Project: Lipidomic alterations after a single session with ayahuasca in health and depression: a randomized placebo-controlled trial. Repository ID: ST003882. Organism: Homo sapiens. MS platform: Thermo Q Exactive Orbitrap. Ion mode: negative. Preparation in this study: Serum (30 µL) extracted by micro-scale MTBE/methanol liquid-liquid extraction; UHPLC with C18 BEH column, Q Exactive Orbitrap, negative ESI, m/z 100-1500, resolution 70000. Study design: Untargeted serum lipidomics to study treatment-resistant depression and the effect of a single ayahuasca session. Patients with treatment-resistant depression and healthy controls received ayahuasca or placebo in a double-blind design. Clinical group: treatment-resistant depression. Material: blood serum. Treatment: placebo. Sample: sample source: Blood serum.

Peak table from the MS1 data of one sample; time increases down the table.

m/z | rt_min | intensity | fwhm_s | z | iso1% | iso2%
343.176 | 9.40 | 1.6e5 | 36 | - | - | -
173.118 | 9.40 | 1.3e5 | 22 | - | - | -
361.012 | 9.40 | 1.2e5 | 9 | - | - | -
566.380 | 9.42 | 1.6e5 | 26 | - | - | -
283.191 | 9.42 | 1.6e5 | 28 | - | - | -
209.004 | 9.42 | 1.2e5 | 6 | - | - | -
532.982 | 9.42 | 1.1e5 | 9 | - | - | -
802.265 | 9.43 | 1.4e5 | 12 | - | - | -
411.348 | 9.43 | 1.2e5 | 7 | - | - | -
577.521 | 9.43 | 8.5e4 | 5 | - | - | -
892.607 | 9.44 | 3.1e5 | 22 | - | - | -
479.374 | 9.44 | 1.6e5 | 9 | - | - | -
519.349 | 9.44 | 1.6e5 | 5 | - | - | -
778.587 | 9.44 | 1.4e5 | 13 | - | - | -
125.097 | 9.44 | 1.4e5 | 11 | - | - | -
461.240 | 9.44 | 1.3e5 | 7 | - | - | -
100.934 | 9.45 | 1.6e5 | 40 | - | - | -
169.017 | 9.45 | 1.5e5 | 9 | - | - | -
243.160 | 9.45 | 1.5e5 | 16 | - | - | -
131.071 | 9.45 | 1.2e5 | 11 | - | - | -
315.927 | 9.45 | 9.8e4 | 5 | - | - | -
225.113 | 9.46 | 1.6e5 | 9 | - | - | -
178.095 | 9.46 | 1.2e5 | 8 | - | - | -
127.040 | 9.46 | 1.1e5 | 13 | - | - | -
227.092 | 9.46 | 1.0e5 | 9 | - | - | -
517.280 | 9.46 | 8.6e4 | 4 | - | - | -
341.196 | 9.48 | 1.3e5 | 7 | - | - | -
369.301 | 9.48 | 1.3e5 | 7 | - | - | -
673.348 | 9.48 | 1.0e5 | 18 | - | - | -
141.011 | 9.49 | 2.7e5 | 9 | - | - | -
465.036 | 9.49 | 1.8e5 | 13 | - | - | -
264.946 | 9.49 | 1.5e5 | 14 | - | - | -
213.015 | 9.49 | 1.3e5 | 7 | - | - | -
112.002 | 9.49 | 1.2e5 | 6 | - | - | -
512.328 | 9.49 | 1.1e5 | 8 | - | - | -
215.129 | 9.50 | 1.8e5 | 35 | - | - | -
344.999 | 9.50 | 1.1e5 | 9 | - | - | -
241.181 | 9.52 | 1.4e5 | 13 | - | - | -
257.052 | 9.52 | 1.1e5 | 4 | - | - | -
619.325 | 9.52 | 1.1e5 | 8 | - | - | -
413.221 | 9.52 | 8.8e4 | 5 | - | - | -
893.611 | 9.54 | 2.5e5 | 21 | - | - | -
465.573 | 9.54 | 1.7e5 | 12 | - | - | -
356.965 | 9.54 | 1.6e5 | 22 | - | - | -
510.918 | 9.54 | 1.2e5 | 15 | - | - | -
415.197 | 9.54 | 1.2e5 | 5 | - | - | -
767.286 | 9.54 | 1.1e5 | 5 | - | - | -
141.012 | 9.55 | 2.7e5 | 8 | - | - | -
144.111 | 9.55 | 2.0e5 | 43 | - | - | -
267.233 | 9.55 | 1.4e5 | 23 | - | - | -
187.134 | 9.55 | 1.3e5 | 12 | - | - | -
389.182 | 9.55 | 1.3e5 | 14 | - | - | -
475.254 | 9.55 | 1.2e5 | 11 | - | - | -
116.929 | 9.55 | 1.1e5 | 4 | - | - | -
275.150 | 9.55 | 1.0e5 | 8 | - | - | -
163.040 | 9.55 | 1.0e5 | 5 | - | - | -
216.986 | 9.55 | 9.2e4 | 14 | - | - | -
217.017 | 9.56 | 1.5e5 | 9 | - | - | -
361.187 | 9.56 | 1.2e5 | 22 | - | - | -
122.033 | 9.56 | 1.2e5 | 20 | - | - | -
593.317 | 9.56 | 9.5e4 | 7 | - | - | -
385.223 | 9.56 | 9.1e4 | 6 | - | - | -
301.078 | 9.57 | 2.0e5 | 33 | - | - | -
280.974 | 9.57 | 1.4e5 | 23 | - | - | -
509.316 | 9.57 | 1.3e5 | 20 | - | - | -
802.264 | 9.57 | 1.3e5 | 6 | - | - | -
494.899 | 9.57 | 1.2e5 | 10 | - | - | -
346.879 | 9.57 | 1.2e5 | 9 | - | - | -
325.239 | 9.57 | 1.1e5 | 5 | - | - | -
141.024 | 9.57 | 1.0e5 | 9 | - | - | -
454.292 | 9.57 | 9.7e4 | 9 | - | - | -
412.951 | 9.58 | 1.4e5 | 29 | - | - | -
765.340 | 9.58 | 1.2e5 | 9 | - | - | -
127.076 | 9.58 | 1.1e5 | 6 | - | - | -
301.165 | 9.60 | 1.5e5 | 12 | - | - | -
532.981 | 9.60 | 1.3e5 | 7 | - | - | -
125.097 | 9.60 | 1.3e5 | 12 | - | - | -
327.254 | 9.60 | 1.3e5 | 13 | - | - | -
183.005 | 9.60 | 1.2e5 | 4 | - | - | -
363.202 | 9.60 | 1.1e5 | 6 | - | - | -
371.171 | 9.60 | 9.3e4 | 4 | - | - | -
392.905 | 9.60 | 9.2e4 | 5 | - | - | -
217.013 | 9.61 | 4.0e5 | 24 | - | - | -
345.155 | 9.61 | 1.6e5 | 43 | - | - | -
354.014 | 9.61 | 1.5e5 | 12 | - | - | -
285.271 | 9.61 | 1.5e5 | 18 | - | - | -
245.103 | 9.61 | 1.4e5 | 8 | - | - | -
209.934 | 9.61 | 9.9e4 | 4 | - | - | -
227.129 | 9.62 | 1.5e5 | 12 | - | - | -
197.963 | 9.62 | 1.4e5 | 14 | - | - | -
293.891 | 9.62 | 1.2e5 | 9 | - | - | -
579.535 | 9.62 | 1.1e5 | 11 | - | - | -
169.017 | 9.62 | 1.0e5 | 13 | - | - | -
503.287 | 9.62 | 9.8e4 | 5 | - | - | -
187.098 | 9.63 | 1.8e5 | 48 | - | - | -
229.108 | 9.63 | 1.4e5 | 28 | - | - | -
299.186 | 9.63 | 1.2e5 | 18 | - | - | -
418.913 | 9.63 | 1.1e5 | 14 | - | - | -
448.997 | 9.64 | 1.5e5 | 20 | - | - | -
637.306 | 9.64 | 1.5e5 | 10 | - | - | -
345.192 | 9.64 | 1.2e5 | 9 | - | - | -
227.093 | 9.64 | 9.4e4 | 3 | - | - | -
287.113 | 9.64 | 8.5e4 | 6 | - | - | -
202.029 | 9.66 | 3.2e5 | 7 | - | - | -
141.011 | 9.66 | 2.6e5 | 27 | - | - | -
562.289 | 9.66 | 1.4e5 | 26 | - | - | -
173.082 | 9.66 | 1.4e5 | 9 | - | - | -
870.623 | 9.66 | 1.3e5 | 7 | - | - | -
252.979 | 9.66 | 1.2e5 | 19 | - | - | -
621.002 | 9.66 | 1.1e5 | 7 | - | - | -
347.171 | 9.66 | 1.0e5 | 9 | - | - | -
478.987 | 9.66 | 8.7e4 | 4 | - | - | -
358.946 | 9.66 | 8.1e4 | 4 | - | - | -
188.972 | 9.66 | 7.5e4 | 4 | - | - | -
234.158 | 9.67 | 1.8e5 | 63 | - | - | -
278.001 | 9.67 | 1.3e5 | 7 | - | - | -
221.999 | 9.67 | 1.2e5 | 18 | - | - | -
457.245 | 9.67 | 1.2e5 | 7 | - | - | -
659.550 | 9.67 | 1.1e5 | 4 | - | - | -
229.144 | 9.68 | 1.2e5 | 7 | - | - | -
333.155 | 9.68 | 1.1e5 | 7 | - | - | -
301.980 | 9.68 | 1.0e5 | 10 | - | - | -
216.989 | 9.69 | 1.9e5 | 46 | - | - | -
204.026 | 9.69 | 1.4e5 | 13 | - | - | -
173.118 | 9.69 | 1.4e5 | 22 | - | - | -
474.854 | 9.69 | 1.0e5 | 15 | - | - | -
270.252 | 9.69 | 9.8e4 | 9 | - | - | -
387.203 | 9.70 | 1.7e5 | 9 | - | - | -
597.349 | 9.70 | 1.5e5 | 7 | - | - | -
472.917 | 9.70 | 1.2e5 | 9 | - | - | -
173.045 | 9.70 | 1.1e5 | 7 | - | - | -
359.084 | 9.70 | 1.1e5 | 4 | - | - | -
231.087 | 9.70 | 1.0e5 | 8 | - | - | -
408.870 | 9.72 | 1.5e5 | 24 | - | - | -
690.365 | 9.72 | 1.4e5 | 9 | - | - | -
283.192 | 9.72 | 1.3e5 | 5 | - | - | -
159.103 | 9.72 | 1.2e5 | 4 | - | - | -
116.929 | 9.72 | 1.1e5 | 7 | - | - | -
630.342 | 9.73 | 1.2e5 | 8 | - | - | -
532.981 | 9.73 | 1.1e5 | 14 | - | - | -
490.873 | 9.75 | 1.3e5 | 15 | - | - | -
375.294 | 9.75 | 1.3e5 | 10 | - | - | -
330.947 | 9.75 | 1.2e5 | 8 | - | - | -
377.004 | 9.75 | 1.2e5 | 5 | - | - | -
371.207 | 9.75 | 1.1e5 | 14 | - | - | -
178.095 | 9.75 | 1.0e5 | 6 | - | - | -
224.023 | 9.75 | 8.6e4 | 9 | - | - | -
100.934 | 9.77 | 1.5e5 | 22 | - | - | -
291.008 | 9.77 | 1.1e5 | 6 | - | - | -
526.331 | 9.78 | 1.5e5 | 11 | - | - | -
341.196 | 9.78 | 1.3e5 | 11 | - | - | -
134.865 | 9.78 | 1.2e5 | 12 | - | - | -
289.129 | 9.78 | 1.1e5 | 12 | - | - | -
355.978 | 9.78 | 8.0e4 | 8 | - | - | -
264.946 | 9.79 | 1.3e5 | 21 | - | - | -
568.353 | 9.80 | 1.5e5 | 22 | - | - | -
229.045 | 9.80 | 1.3e5 | 16 | - | - | -
543.230 | 9.80 | 1.2e5 | 9 | - | - | -
379.252 | 9.80 | 1.2e5 | 9 | - | - | -
182.988 | 9.80 | 1.1e5 | 13 | - | - | -
403.197 | 9.81 | 1.4e5 | 20 | - | - | -
333.155 | 9.81 | 1.3e5 | 13 | - | - | -
287.114 | 9.81 | 1.2e5 | 3 | - | - | -
359.207 | 9.81 | 1.2e5 | 12 | - | - | -
315.927 | 9.81 | 1.2e5 | 8 | - | - | -
635.324 | 9.81 | 8.5e4 | 3 | - | - | -
461.240 | 9.82 | 1.3e5 | 7 | - | - | -
417.340 | 9.82 | 1.0e5 | 7 | - | - | -
537.304 | 9.84 | 2.1e5 | 6 | - | - | -
346.879 | 9.84 | 1.2e5 | 8 | - | - | -
186.114 | 9.84 | 1.1e5 | 11 | - | - | -
192.139 | 9.84 | 1.1e5 | 12 | - | - | -
313.238 | 9.84 | 8.3e4 | 4 | - | - | -
412.950 | 9.85 | 1.5e5 | 12 | - | - | -
378.059 | 9.85 | 1.4e5 | 13 | - | - | -
270.252 | 9.85 | 1.3e5 | 5 | - | - | -
693.247 | 9.85 | 1.3e5 | 10 | - | - | -
213.015 | 9.85 | 1.3e5 | 28 | - | - | -
494.899 | 9.85 | 1.3e5 | 12 | - | - | -
125.097 | 9.85 | 1.2e5 | 9 | - | - | -
298.247 | 9.85 | 1.2e5 | 6 | - | - | -
688.310 | 9.85 | 1.2e5 | 6 | - | - | -
226.145 | 9.85 | 8.5e4 | 5 | - | - | -
127.040 | 9.86 | 1.4e5 | 13 | - | - | -
393.171 | 9.86 | 1.1e5 | 7 | - | - | -
173.046 | 9.86 | 1.1e5 | 5 | - | - | -
803.261 | 9.86 | 1.0e5 | 5 | - | - | -
285.207 | 9.87 | 1.4e5 | 17 | - | - | -
112.002 | 9.87 | 1.2e5 | 9 | - | - | -
690.364 | 9.87 | 9.3e4 | 7 | - | - | -
353.342 | 9.89 | 2.6e5 | 27 | - | - | -
467.286 | 9.89 | 1.8e5 | 9 | - | - | -
853.589 | 9.89 | 1.3e5 | 4 | - | - | -
301.129 | 9.89 | 1.2e5 | 11 | - | - | -
126.987 | 9.89 | 1.1e5 | 7 | - | - | -
217.013 | 9.90 | 3.7e5 | 29 | - | - | -
313.931 | 9.90 | 3.1e5 | 52 | - | - | -
328.959 | 9.90 | 2.0e5 | 47 | - | - | -
317.197 | 9.90 | 1.3e5 | 17 | - | - | -
377.004 | 9.90 | 1.3e5 | 5 | - | - | -
209.934 | 9.90 | 1.2e5 | 6 | - | - | -
325.239 | 9.90 | 1.1e5 | 7 | - | - | -
168.030 | 9.90 | 9.8e4 | 5 | - | - | -
637.306 | 9.91 | 1.8e5 | 15 | - | - | -
294.179 | 9.91 | 1.1e5 | 6 | - | - | -
171.066 | 9.91 | 9.4e4 | 7 | - | - | -
563.284 | 9.92 | 2.0e5 | 34 | - | - | -
271.228 | 9.92 | 1.7e5 | 32 | - | - | -
285.271 | 9.92 | 1.4e5 | 5 | - | - | -
178.095 | 9.92 | 1.2e5 | 5 | - | - | -
255.124 | 9.93 | 1.2e5 | 7 | - | - | -
354.926 | 9.93 | 1.1e5 | 7 | - | - | -
375.894 | 9.93 | 1.0e5 | 6 | - | - | -
141.053 | 9.93 | 1.0e5 | 4 | - | - | -
173.082 | 9.95 | 1.1e5 | 9 | - | - | -
245.997 | 9.95 | 9.8e4 | 4 | - | - | -
180.067 | 9.96 | 1.3e5 | 8 | - | - | -
614.985 | 9.96 | 1.1e5 | 6 | - | - | -
583.381 | 9.97 | 2.1e5 | 14 | - | - | -
686.568 | 9.97 | 1.8e5 | 32 | - | - | -
354.013 | 9.97 | 1.6e5 | 18 | - | - | -
216.004 | 9.97 | 1.2e5 | 12 | - | - | -
487.290 | 9.97 | 1.1e5 | 4 | - | - | -
403.233 | 9.97 | 9.6e4 | 7 | - | - | -
742.336 | 9.98 | 1.5e5 | 9 | - | - | -
268.901 | 9.98 | 1.4e5 | 26 | - | - | -
642.263 | 9.98 | 1.3e5 | 6 | - | - | -
407.265 | 9.98 | 1.3e5 | 17 | - | - | -
469.311 | 9.98 | 1.2e5 | 14 | - | - | -
141.011 | 9.99 | 2.8e5 | 12 | - | - | -
343.176 | 9.99 | 1.8e5 | 12 | - | - | -
241.181 | 9.99 | 1.2e5 | 8 | - | - | -
415.197 | 9.99 | 1.2e5 | 11 | - | - | -
507.479 | 9.99 | 1.2e5 | 5 | - | - | -
653.584 | 10.01 | 2.7e5 | 6 | - | - | -
229.045 | 10.01 | 1.5e5 | 9 | - | - | -
378.985 | 10.01 | 1.1e5 | 4 | - | - | -
330.947 | 10.01 | 1.1e5 | 8 | - | - | -
465.342 | 10.02 | 3.1e5 | 9 | - | - | -
550.529 | 10.02 | 2.1e5 | 14 | - | - | -
375.166 | 10.02 | 1.7e5 | 39 | - | - | -
512.328 | 10.02 | 1.6e5 | 15 | - | - | -
239.129 | 10.02 | 1.4e5 | 36 | - | - | -
766.342 | 10.02 | 1.2e5 | 6 | - | - | -
135.045 | 10.03 | 2.3e5 | 85 | - | - | -
407.282 | 10.03 | 1.7e5 | 9 | - | - | -
200.174 | 10.03 | 1.4e5 | 34 | - | - | -
361.187 | 10.03 | 1.2e5 | 7 | - | - | -
465.431 | 10.04 | 2.1e5 | 12 | - | - | -
531.284 | 10.04 | 1.6e5 | 16 | - | - | -
407.187 | 10.04 | 1.4e5 | 9 | - | - | -
269.013 | 10.04 | 1.4e5 | 21 | - | - | -
338.913 | 10.04 | 1.3e5 | 8 | - | - | -
465.575 | 10.04 | 9.7e4 | 3 | - | - | -
209.969 | 10.06 | 1.7e5 | 29 | - | - | -
243.160 | 10.06 | 1.5e5 | 9 | - | - | -
126.905 | 10.07 | 1.8e5 | 15 | - | - | -
494.899 | 10.07 | 1.6e5 | 4 | - | - | -
275.150 | 10.07 | 1.5e5 | 10 | - | - | -
842.583 | 10.08 | 3.1e5 | 23 | - | - | -
168.020 | 10.08 | 2.5e5 | 37 | - | - | -
301.011 | 10.08 | 1.4e5 | 6 | - | - | -
285.207 | 10.08 | 1.3e5 | 5 | - | - | -
585.330 | 10.09 | 3.6e5 | 12 | - | - | -
317.197 | 10.09 | 1.8e5 | 7 | - | - | -
229.144 | 10.09 | 1.5e5 | 17 | - | - | -
231.087 | 10.09 | 1.1e5 | 6 | - | - | -
148.970 | 10.09 | 9.2e4 | 5 | - | - | -
661.526 | 10.10 | 1.9e5 | 19 | - | - | -
345.228 | 10.10 | 1.5e5 | 7 | - | - | -
287.911 | 10.10 | 1.3e5 | 12 | - | - | -
155.108 | 10.10 | 1.3e5 | 4 | - | - | -
671.295 | 10.13 | 2.7e5 | 7 | - | - | -
269.212 | 10.13 | 2.6e5 | 74 | - | - | -
319.034 | 10.13 | 2.2e5 | 33 | - | - | -
377.004 | 10.13 | 1.7e5 | 4 | - | - | -
819.313 | 10.13 | 1.7e5 | 8 | - | - | -
375.202 | 10.13 | 1.5e5 | 4 | - | - | -
509.316 | 10.13 | 1.4e5 | 11 | - | - | -
141.024 | 10.13 | 1.2e5 | 6 | - | - | -
318.037 | 10.14 | 3.2e5 | 23 | - | - | -
144.111 | 10.14 | 2.2e5 | 10 | - | - | -
125.097 | 10.14 | 1.8e5 | 8 | - | - | -
825.308 | 10.14 | 1.1e5 | 5 | - | - | -
510.355 | 10.15 | 4.2e5 | 17 | - | - | -
409.405 | 10.15 | 3.5e5 | 25 | - | - | -
203.983 | 10.15 | 2.1e5 | 66 | - | - | -
228.205 | 10.15 | 2.1e5 | 155 | - | - | -
769.317 | 10.15 | 2.1e5 | 8 | - | - | -
665.583 | 10.15 | 1.9e5 | 6 | - | - | -
101.061 | 10.16 | 2.0e5 | 23 | - | - | -
562.289 | 10.16 | 2.0e5 | 13 | - | - | -
733.566 | 10.16 | 1.9e5 | 11 | - | - | -
828.282 | 10.16 | 1.9e5 | 10 | - | - | -
113.061 | 10.16 | 1.7e5 | 48 | - | - | -
301.129 | 10.16 | 1.5e5 | 7 | - | - | -
437.025 | 10.18 | 2.7e5 | 14 | - | - | -
303.145 | 10.18 | 1.7e5 | 5 | - | - | -
923.583 | 10.18 | 1.2e5 | 6 | - | - | -
561.326 | 10.19 | 2.8e5 | 30 | - | - | -
301.166 | 10.19 | 2.0e5 | 22 | - | - | -
445.258 | 10.19 | 2.0e5 | 10 | - | - | -
331.176 | 10.19 | 1.7e5 | 18 | - | - | -
510.919 | 10.20 | 2.1e5 | 9 | - | - | -
311.296 | 10.20 | 2.0e5 | 9 | - | - | -
403.197 | 10.20 | 2.0e5 | 12 | - | - | -
217.108 | 10.20 | 1.6e5 | 12 | - | - | -
126.987 | 10.20 | 1.3e5 | 4 | - | - | -
228.045 | 10.21 | 2.8e5 | 26 | - | - | -
507.478 | 10.21 | 2.2e5 | 18 | - | - | -
567.379 | 10.21 | 2.0e5 | 4 | - | - | -
211.134 | 10.21 | 1.8e5 | 59 | - | - | -
271.228 | 10.22 | 2.2e5 | 8 | - | - | -
363.042 | 10.22 | 2.0e5 | 15 | - | - | -
473.279 | 10.22 | 1.9e5 | 10 | - | - | -
750.304 | 10.22 | 1.8e5 | 18 | - | - | -
201.077 | 10.22 | 1.6e5 | 27 | - | - | -
283.155 | 10.22 | 1.3e5 | 5 | - | - | -
200.945 | 10.24 | 2.6e5 | 21 | - | - | -
415.234 | 10.24 | 2.1e5 | 22 | - | - | -
586.333 | 10.24 | 1.9e5 | 7 | - | - | -
361.012 | 10.24 | 1.6e5 | 7 | - | - | -
183.033 | 10.25 | 2.6e5 | 21 | - | - | -
259.119 | 10.25 | 2.1e5 | 19 | - | - | -
537.292 | 10.25 | 1.9e5 | 8 | - | - | -
621.582 | 10.26 | 2.6e5 | 17 | - | - | -
486.310 | 10.26 | 2.3e5 | 24 | - | - | -
259.155 | 10.26 | 2.1e5 | 24 | - | - | -
217.017 | 10.26 | 2.0e5 | 6 | - | - | -
369.301 | 10.26 | 2.0e5 | 27 | - | - | -
241.145 | 10.26 | 1.9e5 | 5 | - | - | -
538.306 | 10.26 | 1.9e5 | 10 | - | - | -
665.610 | 10.26 | 1.8e5 | 5 | - | - | -
157.050 | 10.26 | 1.7e5 | 29 | - | - | -
449.098 | 10.27 | 2.5e5 | 27 | - | - | -
431.228 | 10.28 | 2.6e5 | 26 | - | - | -
264.161 | 10.28 | 2.5e5 | 20 | - | - | -
371.868 | 10.28 | 2.0e5 | 11 | - | - | -
101.061 | 10.28 | 1.8e5 | 6 | - | - | -
423.260 | 10.28 | 1.7e5 | 4 | - | - | -
461.240 | 10.28 | 1.7e5 | 8 | - | - | -
380.033 | 10.30 | 3.7e5 | 18 | - | - | -
922.579 | 10.30 | 2.9e5 | 16 | - | - | -
416.975 | 10.30 | 2.3e5 | 6 | - | - | -
346.879 | 10.30 | 2.2e5 | 12 | - | - | -
650.799 | 10.30 | 2.1e5 | 4 | - | - | -
389.290 | 10.30 | 2.1e5 | 8 | - | - | -
327.254 | 10.30 | 2.0e5 | 19 | - | - | -
375.166 | 10.30 | 1.9e5 | 12 | - | - | -
734.567 | 10.30 | 1.8e5 | 6 | - | - | -
475.255 | 10.30 | 1.7e5 | 6 | - | - | -
301.078 | 10.30 | 1.7e5 | 18 | - | - | -
215.010 | 10.30 | 1.5e5 | 14 | - | - | -
141.011 | 10.31 | 4.1e5 | 10 | - | - | -
268.901 | 10.31 | 2.9e5 | 37 | - | - | -
185.118 | 10.31 | 2.6e5 | 13 | - | - | -
217.108 | 10.31 | 1.6e5 | 4 | - | - | -
423.421 | 10.32 | 4.0e5 | 22 | - | - | -
235.954 | 10.32 | 2.7e5 | 19 | - | - | -
323.221 | 10.32 | 2.3e5 | 14 | - | - | -
445.243 | 10.32 | 1.9e5 | 5 | - | - | -
537.015 | 10.32 | 1.9e5 | 11 | - | - | -
536.388 | 10.32 | 1.8e5 | 5 | - | - | -
389.077 | 10.33 | 3.4e5 | 51 | - | - | -
355.011 | 10.33 | 3.3e5 | 58 | - | - | -
597.218 | 10.33 | 2.2e5 | 10 | - | - | -
141.024 | 10.33 | 2.0e5 | 6 | - | - | -
416.942 | 10.33 | 1.6e5 | 4 | - | - | -
174.992 | 10.34 | 3.1e5 | 20 | - | - | -
209.934 | 10.34 | 2.7e5 | 9 | - | - | -
350.948 | 10.34 | 2.4e5 | 15 | - | - | -
199.098 | 10.34 | 2.3e5 | 22 | - | - | -
178.978 | 10.34 | 1.6e5 | 6 | - | - | -
550.840 | 10.36 | 3.8e5 | 36 | - | - | -
442.980 | 10.36 | 3.4e5 | 44 | - | - | -
471.282 | 10.36 | 3.0e5 | 17 | - | - | -
534.821 | 10.36 | 2.2e5 | 10 | - | - | -
397.931 | 10.36 | 1.8e5 | 9 | - | - | -
480.325 | 10.37 | 3.9e5 | 36 | - | - | -
156.944 | 10.37 | 3.6e5 | 34 | - | - | -
766.288 | 10.37 | 3.5e5 | 34 | - | - | -
275.026 | 10.37 | 2.5e5 | 9 | - | - | -
418.955 | 10.37 | 2.3e5 | 17 | - | - | -
490.819 | 10.37 | 2.2e5 | 9 | - | - | -
592.921 | 10.37 | 2.0e5 | 6 | - | - | -
465.042 | 10.37 | 2.0e5 | 14 | - | - | -
252.979 | 10.38 | 3.1e5 | 11 | - | - | -
437.276 | 10.38 | 2.4e5 | 23 | - | - | -
201.077 | 10.38 | 2.3e5 | 6 | - | - | -
430.852 | 10.38 | 2.2e5 | 5 | - | - | -
408.870 | 10.39 | 4.2e5 | 26 | - | - | -
973.784 | 10.39 | 3.7e5 | 6 | 1 | 58 | -
183.103 | 10.39 | 2.5e5 | 17 | - | - | -
173.045 | 10.39 | 2.5e5 | 16 | - | - | -
393.268 | 10.39 | 2.3e5 | 8 | - | - | -
377.004 | 10.39 | 2.3e5 | 13 | - | - | -
389.182 | 10.39 | 1.9e5 | 8 | - | - | -
338.914 | 10.40 | 3.0e5 | 37 | - | - | -
304.964 | 10.40 | 2.7e5 | 26 | - | - | -
437.025 | 10.40 | 2.7e5 | 11 | - | - | -
